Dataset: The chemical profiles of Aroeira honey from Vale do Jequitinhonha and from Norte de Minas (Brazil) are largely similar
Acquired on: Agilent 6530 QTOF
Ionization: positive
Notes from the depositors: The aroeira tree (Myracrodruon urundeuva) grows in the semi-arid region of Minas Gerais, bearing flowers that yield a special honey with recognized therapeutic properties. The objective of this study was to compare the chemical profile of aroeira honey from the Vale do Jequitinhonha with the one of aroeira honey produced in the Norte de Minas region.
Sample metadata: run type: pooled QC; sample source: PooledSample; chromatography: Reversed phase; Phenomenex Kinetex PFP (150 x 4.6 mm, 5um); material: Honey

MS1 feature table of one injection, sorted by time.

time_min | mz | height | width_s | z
8.09 | 192.102 | 4.3e3 | 5 | 1
8.09 | 353.303 | 1.6e3 | 20 | -
8.09 | 469.131 | 1.4e3 | 6 | -
8.09 | 105.033 | 1.3e3 | 7 | -
8.09 | 338.148 | 1.1e3 | 6 | -
8.10 | 425.212 | 1.3e3 | 11 | -
8.10 | 261.044 | 1.2e3 | 6 | -
8.11 | 132.081 | 4.1e3 | 4 | -
8.11 | 178.087 | 2.8e3 | 5 | -
8.11 | 113.963 | 2.3e3 | 11 | -
8.11 | 112.955 | 1.3e3 | 22 | -
8.11 | 959.965 | 1.1e3 | 12 | -
8.12 | 104.050 | 1.5e3 | 5 | -
8.12 | 394.299 | 1.4e3 | 8 | -
8.12 | 154.976 | 1.1e3 | 18 | -
8.13 | 227.125 | 2.3e3 | 5 | -
8.13 | 223.061 | 1.7e3 | 7 | -
8.13 | 295.170 | 1.2e3 | 5 | -
8.13 | 207.031 | 1.2e3 | 6 | -
8.13 | 136.076 | 1.1e3 | 13 | -
8.14 | 127.037 | 1.2e3 | 5 | -
8.14 | 943.992 | 2.8e3 | 9 | 1
8.14 | 242.093 | 2.7e3 | 5 | -
8.14 | 368.103 | 1.5e3 | 8 | -
8.14 | 123.098 | 1.4e3 | 10 | -
8.14 | 170.994 | 1.1e3 | 5 | -
8.15 | 323.156 | 1.5e3 | 6 | -
8.15 | 311.137 | 1.4e3 | 20 | -
8.15 | 431.180 | 1.4e3 | 4 | -
8.15 | 338.342 | 1.2e3 | 36 | -
8.15 | 332.134 | 1.1e3 | 5 | -
8.16 | 135.081 | 3.8e3 | 5 | -
8.16 | 320.185 | 2.6e3 | 3 | -
8.16 | 310.129 | 1.4e3 | 12 | -
8.17 | 266.138 | 2.9e3 | 4 | -
8.17 | 257.092 | 2.7e3 | 5 | -
8.17 | 127.039 | 1.5e3 | 16 | -
8.17 | 201.123 | 1.3e3 | 13 | -
8.17 | 141.959 | 1.2e3 | 5 | -
8.17 | 441.802 | 1.1e3 | 36 | -
8.17 | 289.094 | 1.1e3 | 4 | -
8.18 | 201.103 | 4.4e3 | 4 | 1
8.18 | 327.135 | 4.1e3 | 5 | 1
8.18 | 241.944 | 3.0e3 | 90 | -
8.18 | 150.127 | 1.5e3 | 9 | -
8.19 | 217.106 | 1.9e3 | 25 | -
8.19 | 356.135 | 1.4e3 | 5 | -
8.19 | 429.240 | 1.2e3 | 12 | -
8.20 | 313.177 | 1.4e3 | 36 | -
8.20 | 323.111 | 1.2e3 | 8 | -
8.20 | 334.103 | 1.2e3 | 4 | -
8.21 | 372.169 | 1.2e3 | 10 | -
8.21 | 120.907 | 1.2e3 | 28 | -
8.22 | 145.086 | 1.1e3 | 5 | -
8.23 | 148.076 | 2.3e3 | 3 | -
8.23 | 451.172 | 2.0e3 | 4 | -
8.23 | 175.921 | 1.5e3 | 8 | -
8.23 | 127.073 | 1.2e3 | 5 | -
8.23 | 325.127 | 1.1e3 | 4 | -
8.23 | 144.101 | 1.1e3 | 5 | -
8.23 | 341.267 | 1.1e3 | 15 | -
8.24 | 122.966 | 1.4e3 | 3 | -
8.24 | 139.112 | 1.3e3 | 6 | -
8.24 | 103.055 | 1.2e3 | 4 | -
8.25 | 158.060 | 1.3e3 | 5 | -
8.25 | 167.106 | 1.3e3 | 5 | -
8.25 | 150.091 | 1.1e3 | 9 | -
8.26 | 218.067 | 2.2e3 | 6 | -
8.26 | 332.119 | 2.1e3 | 8 | -
8.27 | 321.145 | 2.6e3 | 10 | 1
8.27 | 152.903 | 1.7e3 | 29 | -
8.27 | 411.113 | 1.6e3 | 5 | -
8.28 | 225.109 | 3.8e3 | 7 | -
8.28 | 331.130 | 3.7e3 | 10 | -
8.28 | 303.136 | 3.1e3 | 6 | 1
8.28 | 276.124 | 3.0e3 | 7 | 1
8.28 | 153.056 | 1.8e3 | 4 | -
8.28 | 156.079 | 1.4e3 | 5 | -
8.28 | 205.096 | 1.3e3 | 5 | -
8.29 | 146.060 | 3.7e3 | 5 | -
8.29 | 165.064 | 2.2e3 | 4 | -
8.29 | 116.071 | 1.5e3 | 6 | -
8.29 | 162.056 | 1.3e3 | 5 | -
8.30 | 211.089 | 1.8e3 | 4 | -
8.30 | 378.119 | 1.3e3 | 5 | -
8.30 | 174.075 | 1.2e3 | 9 | -
8.30 | 135.044 | 2.2e3 | 6 | -
8.30 | 257.188 | 1.4e3 | 4 | -
8.30 | 259.080 | 1.3e3 | 6 | -
8.30 | 180.069 | 1.2e3 | 5 | -
8.31 | 126.967 | 1.1e3 | 12 | -
8.31 | 144.103 | 1.1e3 | 9 | -
8.31 | 398.180 | 1.1e3 | 7 | -
8.33 | 259.077 | 1.3e3 | 5 | -
8.34 | 410.135 | 2.0e3 | 4 | -
8.34 | 279.155 | 1.7e3 | 4 | -
8.34 | 353.302 | 1.6e3 | 19 | -
8.34 | 208.110 | 1.4e3 | 5 | -
8.36 | 309.124 | 1.7e3 | 6 | -
8.36 | 463.171 | 2.3e3 | 7 | -
8.36 | 185.108 | 1.5e3 | 8 | -
8.36 | 272.186 | 1.1e3 | 5 | -
8.36 | 259.080 | 1.1e3 | 4 | -
8.36 | 365.109 | 1.1e3 | 7 | -
8.36 | 102.943 | 1.1e3 | 3 | -
8.37 | 216.979 | 1.2e3 | 8 | -
8.38 | 274.106 | 1.6e3 | 5 | -
8.38 | 348.144 | 1.2e3 | 4 | -
8.39 | 304.130 | 2.6e3 | 5 | -
8.39 | 274.109 | 2.0e3 | 4 | -
8.39 | 153.139 | 1.3e3 | 25 | -
8.39 | 312.231 | 1.1e3 | 10 | -
8.40 | 267.120 | 1.6e3 | 5 | -
8.40 | 924.015 | 1.2e3 | 17 | -
8.41 | 319.130 | 2.0e3 | 4 | -
8.41 | 311.137 | 1.4e3 | 11 | -
8.41 | 329.112 | 1.1e3 | 6 | -
8.41 | 349.095 | 1.5e3 | 7 | -
8.41 | 231.122 | 1.4e3 | 8 | -
8.42 | 355.186 | 2.8e3 | 4 | -
8.42 | 283.173 | 2.4e3 | 3 | -
8.42 | 109.074 | 1.1e3 | 5 | -
8.42 | 127.075 | 1.1e3 | 10 | -
8.42 | 353.117 | 1.1e3 | 7 | -
8.43 | 279.134 | 1.9e3 | 7 | -
8.44 | 400.150 | 1.3e3 | 6 | -
8.45 | 283.177 | 2.6e3 | 3 | -
8.45 | 361.144 | 1.1e3 | 5 | -
8.45 | 193.930 | 1.1e3 | 20 | -
8.46 | 449.191 | 1.6e3 | 6 | -
8.46 | 509.178 | 1.4e3 | 5 | -
8.46 | 122.056 | 1.4e3 | 23 | -
8.46 | 194.117 | 1.1e3 | 4 | -
8.47 | 499.143 | 3.8e3 | 4 | 1
8.47 | 150.113 | 2.1e3 | 32 | -
8.47 | 376.101 | 1.2e3 | 8 | -
8.47 | 122.968 | 1.2e3 | 14 | -
8.47 | 304.119 | 1.9e3 | 5 | -
8.47 | 135.045 | 1.7e3 | 5 | -
8.47 | 151.031 | 1.1e3 | 6 | -
8.48 | 137.060 | 2.6e3 | 5 | -
8.48 | 507.269 | 1.9e3 | 4 | -
8.48 | 217.103 | 1.5e3 | 5 | -
8.48 | 310.130 | 1.4e3 | 15 | -
8.49 | 116.071 | 1.5e3 | 5 | -
8.50 | 127.073 | 1.3e3 | 7 | -
8.50 | 302.109 | 1.1e3 | 5 | -
8.51 | 307.175 | 2.1e3 | 4 | -
8.52 | 309.125 | 1.4e3 | 9 | -
8.52 | 439.150 | 1.3e3 | 4 | -
8.52 | 287.111 | 2.5e3 | 5 | -
8.52 | 211.088 | 1.3e3 | 5 | -
8.52 | 347.085 | 1.2e3 | 29 | -
8.52 | 342.154 | 1.2e3 | 7 | -
8.52 | 303.145 | 1.1e3 | 10 | -
8.53 | 325.119 | 3.5e3 | 4 | -
8.53 | 324.145 | 2.6e3 | 7 | -
8.53 | 171.055 | 1.6e3 | 3 | -
8.53 | 140.957 | 1.2e3 | 16 | -
8.53 | 337.134 | 1.2e3 | 6 | -
8.54 | 131.930 | 3.7e3 | 91 | -
8.54 | 169.075 | 2.1e3 | 5 | -
8.54 | 210.112 | 2.1e3 | 3 | -
8.54 | 275.047 | 1.9e3 | 3 | -
8.54 | 241.098 | 1.8e3 | 4 | -
8.54 | 144.102 | 1.4e3 | 6 | -
8.54 | 279.161 | 1.3e3 | 5 | -
8.54 | 214.087 | 1.3e3 | 4 | -
8.54 | 136.112 | 1.2e3 | 18 | -
8.55 | 105.033 | 1.2e3 | 13 | -
8.56 | 382.149 | 1.9e3 | 38 | -
8.57 | 333.144 | 1.6e3 | 8 | -
8.57 | 349.099 | 1.2e3 | 11 | -
8.57 | 309.127 | 1.2e3 | 10 | -
8.58 | 118.086 | 3.3e3 | 16 | -
8.58 | 114.066 | 1.7e3 | 10 | -
8.58 | 135.081 | 1.2e3 | 8 | -
8.59 | 161.106 | 2.3e3 | 4 | -
8.59 | 479.166 | 2.0e3 | 4 | 1
8.59 | 133.928 | 1.7e3 | 17 | -
8.59 | 279.156 | 1.4e3 | 5 | -
8.59 | 387.156 | 1.3e3 | 7 | -
8.59 | 130.158 | 1.1e3 | 9 | -
8.60 | 289.119 | 4.2e3 | 5 | 1
8.60 | 341.021 | 1.7e3 | 5 | -
8.60 | 112.956 | 1.4e3 | 12 | -
8.60 | 348.126 | 1.2e3 | 11 | -
8.61 | 227.080 | 4.8e3 | 4 | -
8.61 | 190.123 | 4.6e3 | 5 | -
8.61 | 447.135 | 2.1e3 | 4 | -
8.61 | 311.104 | 1.9e3 | 4 | -
8.61 | 116.057 | 1.7e3 | 5 | -
8.61 | 551.230 | 1.6e3 | 3 | -
8.61 | 127.054 | 1.4e3 | 6 | -
8.62 | 429.168 | 1.5e3 | 6 | -
8.63 | 465.187 | 3.6e3 | 5 | 1
8.63 | 375.155 | 2.0e3 | 5 | -
8.63 | 533.222 | 1.8e3 | 7 | -
8.63 | 275.049 | 1.6e3 | 9 | -
8.63 | 137.964 | 1.3e3 | 21 | -
